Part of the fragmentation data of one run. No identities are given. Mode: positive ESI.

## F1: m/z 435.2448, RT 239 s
strong (>30%): 432.734 432.225 58.962
medium (5-30%): 303.047 293.190 332.901 113.065 433.235 335.884 288.149 180.101 340.870 405.387

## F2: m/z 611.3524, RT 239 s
strong (>30%): 468.251 593.329 469.250 344.176
medium (5-30%): 594.332 343.170 180.103 194.083 301.141 596.350 466.238 344.044 357.100 432.015
weak (<5%): 250.935 138.090 209.117

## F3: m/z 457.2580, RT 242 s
strong (>30%): 457.253
medium (5-30%): 454.746 454.250 168.105 103.074 367.113 180.101 414.263 407.059 430.463 295.159 83.091 274.973 319.145 455.213

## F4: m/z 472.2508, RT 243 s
strong (>30%): 180.102
medium (5-30%): 303.170 181.106 124.075 347.159 168.066
weak (<5%): 304.174 348.158 110.070 469.312 319.166 70.066

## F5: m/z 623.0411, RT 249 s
strong (>30%): 540.007 477.990
medium (5-30%): 558.017 468.250 393.973 455.987 475.992 593.333 541.012 413.980 415.981 469.257 559.017 331.954
weak (<5%): 289.947 478.988 395.963 351.961 457.981

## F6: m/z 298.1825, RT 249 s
strong (>30%): 126.092 83.085 285.160 166.087
medium (5-30%): 272.154 124.077 271.146 212.132 180.103 225.143 286.166 107.085 150.090 127.093 108.082 178.087 214.143 134.095 148.079 227.151 84.090 213.135 152.070 167.089 162.092 161.085 214.924

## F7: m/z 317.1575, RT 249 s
strong (>30%): 126.091 83.085 206.048 218.049
medium (5-30%): 225.062 254.075 264.117 236.064 207.050 255.112 134.096 242.071 272.077 225.144 240.057 158.996 224.060 257.163

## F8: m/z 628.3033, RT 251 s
strong (>30%): 628.297
medium (5-30%): 377.175 180.101 401.135 466.233 468.255 502.254 624.034
weak (<5%): 335.216 344.178 431.251 198.031 508.214 359.168 482.974 314.094 258.074

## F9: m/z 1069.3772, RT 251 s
strong (>30%): 430.334 431.334 448.342
medium (5-30%): 449.352 432.340

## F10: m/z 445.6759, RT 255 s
strong (>30%): 430.331
medium (5-30%): 428.317 431.337 273.221 429.318
weak (<5%): 128.071 398.117 432.337 430.257 224.076 341.050

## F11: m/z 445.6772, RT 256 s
strong (>30%): 430.332 428.315
medium (5-30%): 431.333 273.223 429.316
weak (<5%): 383.281 156.107 159.115 253.166 432.336 336.925 187.037 413.316 382.351

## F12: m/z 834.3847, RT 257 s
strong (>30%): 180.103
medium (5-30%): 530.197 305.187 181.105 531.199
weak (<5%): 532.196 306.190

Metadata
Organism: Homo sapiens
MS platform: maXis
Preparation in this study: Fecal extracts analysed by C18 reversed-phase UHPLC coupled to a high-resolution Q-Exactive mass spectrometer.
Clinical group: healthy
Material: feces
Title: IBD Severity Part 2 Human Samples
MassIVE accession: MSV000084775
